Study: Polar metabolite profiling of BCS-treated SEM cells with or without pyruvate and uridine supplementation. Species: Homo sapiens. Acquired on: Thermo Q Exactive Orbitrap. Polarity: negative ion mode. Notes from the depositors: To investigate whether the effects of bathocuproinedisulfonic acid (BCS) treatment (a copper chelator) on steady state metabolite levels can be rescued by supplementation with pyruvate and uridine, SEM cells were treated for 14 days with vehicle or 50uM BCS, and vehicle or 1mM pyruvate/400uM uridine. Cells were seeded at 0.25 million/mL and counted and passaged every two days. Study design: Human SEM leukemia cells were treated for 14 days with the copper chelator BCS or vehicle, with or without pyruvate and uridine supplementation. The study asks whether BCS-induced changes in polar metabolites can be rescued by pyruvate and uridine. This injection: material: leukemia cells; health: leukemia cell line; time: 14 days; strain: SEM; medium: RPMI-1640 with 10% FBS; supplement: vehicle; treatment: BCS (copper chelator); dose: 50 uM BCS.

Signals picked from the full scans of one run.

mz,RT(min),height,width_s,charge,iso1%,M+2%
261.995,5.42,4.1e6,60,-,-,-
214.987,5.42,2.8e6,41,-,-,-
278.983,5.42,1.7e6,26,-,-,-
394.923,5.44,1.0e7,29,1,19,-
304.977,5.44,5.0e6,98,-,-,-
258.977,5.44,4.8e6,6,-,-,-
175.010,5.44,3.7e6,82,-,-,-
123.994,5.44,3.6e6,39,-,-,-
198.002,5.44,2.3e6,26,-,-,-
152.984,5.44,2.1e6,7,-,-,-
395.020,5.46,1.0e7,7,-,-,-
307.989,5.47,4.6e7,102,-,-,-
260.992,5.47,2.8e7,102,-,-,-
230.990,5.47,2.4e7,104,-,-,-
394.944,5.47,2.3e7,86,-,-,-
152.985,5.47,2.0e6,9,-,-,-
307.022,5.48,1.9e6,22,-,-,-
122.991,5.49,3.6e7,19,1,9,5
232.974,5.49,1.7e7,105,-,-,-
257.994,5.49,1.4e7,12,-,-,-
244.974,5.49,6.0e6,102,-,-,-
88.106,5.49,2.5e6,16,-,-,-
188.984,5.49,1.4e6,7,-,-,-
394.912,5.51,1.0e7,24,-,-,-
792.940,5.51,1.0e8,67,-,-,-
87.885,5.51,2.2e7,7,-,-,-
276.988,5.51,1.6e7,90,-,-,-
394.992,5.51,1.5e7,99,-,-,-
87.996,5.51,6.7e6,16,-,-,-
87.883,5.51,6.2e6,23,-,-,-
257.869,5.51,5.1e6,6,-,-,-
321.984,5.51,4.5e6,42,-,-,-
308.981,5.53,3.3e7,99,-,-,-
398.958,5.53,5.5e6,87,-,-,-
306.949,5.53,2.0e6,98,-,-,-
790.942,5.54,4.5e8,69,-,-,-
197.987,5.54,1.4e8,110,-,-,-
308.990,5.54,5.1e6,91,-,-,-
277.995,5.54,4.7e6,54,-,-,-
201.021,5.54,2.6e6,16,-,-,-
201.002,5.54,2.5e6,111,-,-,-
352.981,5.54,1.6e6,12,-,-,-
257.959,5.56,7.7e6,90,-,-,-
395.914,5.56,2.2e6,72,-,-,-
394.965,5.56,2.5e9,101,-,-,-
306.985,5.56,3.8e8,104,-,-,-
396.961,5.56,2.0e8,98,1,16,3
793.942,5.56,3.2e7,67,1,38,-
257.967,5.56,1.2e7,13,-,-,-
151.981,5.56,7.2e6,54,-,-,-
98.743,5.56,5.2e6,26,-,-,-
151.993,5.56,1.3e6,7,-,-,-
395.189,5.58,1.9e6,8,-,-,-
135.986,5.59,5.5e6,119,-,-,-
394.759,5.59,5.1e6,9,-,-,-
257.873,5.59,5.0e6,12,-,-,-
232.993,5.59,3.0e6,16,-,-,-
259.970,5.59,3.0e6,32,-,-,-
228.008,5.59,1.5e6,12,-,-,-
395.007,5.61,6.6e6,20,-,-,-
395.035,5.61,3.3e6,6,-,-,-
394.882,5.61,2.5e6,6,-,-,-
395.968,5.61,4.2e8,98,-,-,-
153.997,5.61,1.9e8,101,1,6,-
791.945,5.61,1.5e8,69,-,-,-
257.970,5.61,1.0e7,13,-,-,-
309.984,5.61,5.1e6,90,-,-,-
138.991,5.61,2.6e6,20,-,-,-
88.107,5.61,2.4e6,16,-,-,-
205.974,5.61,2.2e6,13,-,-,-
123.986,5.61,2.0e6,23,-,-,-
262.988,5.63,2.6e6,76,-,-,-
234.969,5.63,1.4e6,13,-,-,-
257.995,5.64,1.3e7,12,-,-,-
212.984,5.64,2.3e6,12,-,-,-
184.023,5.64,2.0e6,18,-,-,-
228.997,5.64,1.6e6,19,-,-,-
212.017,5.64,1.4e6,10,-,-,-
262.983,5.66,2.2e6,4,-,-,-
138.020,5.66,2.7e7,102,1,9,-
395.171,5.66,4.8e6,7,-,-,-
243.985,5.66,1.6e6,7,-,-,-
108.003,5.66,1.4e6,18,-,-,-
228.012,5.73,2.5e7,11,1,13,4
89.024,5.73,1.1e7,4,-,-,-
272.002,5.73,8.6e6,7,-,-,-
198.014,5.73,6.1e6,10,-,-,-
269.039,5.73,3.7e6,28,-,-,-
130.087,5.76,3.6e6,18,-,-,-
89.024,5.78,1.7e7,28,-,-,-
181.992,5.78,1.1e7,24,1,8,-
138.002,5.78,5.3e6,21,-,-,-
367.007,5.78,2.4e6,58,-,-,-
80.965,5.78,2.2e6,16,-,-,-
283.264,5.78,1.6e6,79,-,-,-
167.005,5.81,3.9e6,25,1,8,-
380.986,5.81,2.3e6,28,-,-,-
91.022,5.81,2.1e6,22,-,-,-
219.175,5.81,1.6e6,49,1,17,-
94.980,5.83,2.1e6,10,-,-,-
758.970,5.86,7.4e6,47,1,30,15
255.233,5.91,2.1e6,144,-,-,-
99.009,5.91,1.9e6,9,-,-,-
112.988,5.96,1.8e6,4,-,-,-
426.937,5.96,1.4e6,3,1,15,-
129.019,6.05,1.5e7,30,1,6,1
111.009,6.05,3.1e6,13,1,6,-
112.988,6.05,2.6e6,9,1,6,-
85.029,6.05,1.9e6,25,-,-,-
145.014,6.05,1.4e6,30,1,9,-
130.087,6.08,5.4e6,10,-,-,-
391.033,6.08,3.9e6,22,1,15,3
137.104,6.08,3.0e6,19,-,-,-
190.036,6.10,2.8e6,31,1,8,-
537.008,6.10,2.0e6,31,-,-,-
347.026,6.10,1.7e6,17,-,-,-
147.030,6.13,4.0e6,36,1,6,-
142.999,6.15,4.7e6,24,-,-,-
409.043,6.20,1.6e6,17,-,-,-
362.993,6.25,3.9e7,63,1,15,-
275.013,6.25,3.5e7,64,-,-,-
233.030,6.25,4.1e6,40,-,-,-
555.021,6.25,3.8e6,41,-,-,-
277.009,6.39,1.4e6,63,-,-,-
89.024,6.40,8.0e6,10,1,4,-
276.016,6.40,4.2e6,65,-,-,-
245.015,6.40,3.8e6,61,1,10,1
726.996,6.47,7.6e6,42,1,33,-
99.009,6.55,1.4e6,8,-,-,-
335.017,6.60,1.3e7,110,-,-,-
351.012,6.60,3.8e6,81,-,-,-
336.020,6.67,2.0e6,108,-,-,-
394.965,6.67,1.1e8,3,1,17,9
257.981,6.67,2.1e7,3,1,12,15
306.985,6.67,1.2e7,3,1,11,8
364.990,6.67,7.6e6,54,1,15,-
790.942,6.67,3.2e6,6,1,32,23
138.986,6.67,2.9e6,6,-,-,-
175.025,6.67,2.4e6,6,-,-,-
229.986,6.67,1.3e6,3,-,-,-
394.965,6.85,1.0e8,3,1,18,8
257.981,6.85,1.9e7,3,1,14,10
306.985,6.85,8.3e6,3,1,12,8
152.989,6.85,3.9e6,6,-,-,-
790.942,6.85,3.1e6,6,-,-,-
138.986,6.85,2.6e6,6,-,-,-
169.992,6.85,2.5e6,6,-,-,-
229.986,6.85,2.1e6,3,-,-,-
173.009,7.08,8.6e6,27,1,7,-
128.035,7.16,2.4e7,10,1,5,1
165.996,7.16,2.2e6,9,1,9,-
89.024,7.16,1.8e6,77,-,-,-
364.991,7.18,1.2e8,9,1,16,8
157.025,7.18,3.0e6,10,1,5,-
172.025,7.18,2.7e6,10,1,7,-
146.046,7.18,2.4e6,9,1,5,-
321.001,7.21,2.6e6,10,1,14,10
116.072,7.21,1.6e6,9,1,8,-
122.085,7.21,1.5e6,7,-,-,-
394.966,7.23,1.7e8,3,1,17,11
257.982,7.23,3.4e7,3,1,15,14
306.986,7.23,1.8e7,3,1,14,9
362.994,7.23,4.3e6,3,1,14,-
275.014,7.23,3.5e6,4,1,13,-
586.993,7.23,2.4e6,3,1,22,-
260.992,7.23,1.6e6,3,-,-,-
409.043,7.23,1.5e6,4,1,12,-
229.987,7.23,1.4e6,3,-,-,-
391.033,7.23,1.2e7,9,1,14,4
274.000,7.23,5.5e6,6,1,13,9
390.036,7.23,2.8e6,9,-,-,-
123.999,7.23,1.4e6,9,1,8,6
99.009,7.23,1.3e6,32,-,-,-
230.010,7.26,1.5e6,7,1,12,9
383.047,7.27,7.5e6,9,1,13,4
191.020,7.28,3.0e7,12,1,7,1
129.019,7.28,1.9e7,13,1,5,1
333.019,7.28,7.1e6,9,1,15,-
289.029,7.28,3.1e6,9,1,12,4
242.028,7.30,1.4e6,7,1,12,6
168.012,7.33,3.3e6,92,-,-,-
114.056,7.35,7.2e6,13,1,5,-
257.981,7.35,6.5e6,3,1,14,15
181.992,7.35,2.2e6,25,1,8,5
261.061,7.38,4.0e6,18,1,11,2
394.965,7.40,4.1e7,3,1,16,8
257.981,7.40,8.9e6,3,1,14,11
306.985,7.40,3.6e6,3,1,13,10
105.019,7.45,2.3e6,13,-,-,-
394.966,7.50,4.3e7,3,1,17,11
257.981,7.50,6.0e6,3,1,14,15
306.986,7.50,4.4e6,3,1,13,8
364.991,7.50,3.2e6,3,1,17,-
167.005,7.50,2.8e6,42,-,-,-
91.022,7.50,2.3e6,15,-,-,-
190.094,7.53,2.8e6,12,-,-,-
180.067,7.53,1.9e6,12,1,8,-
257.981,7.55,2.0e6,3,-,-,-
281.248,7.55,1.6e6,3,1,20,-
147.030,7.76,3.4e6,47,-,-,-
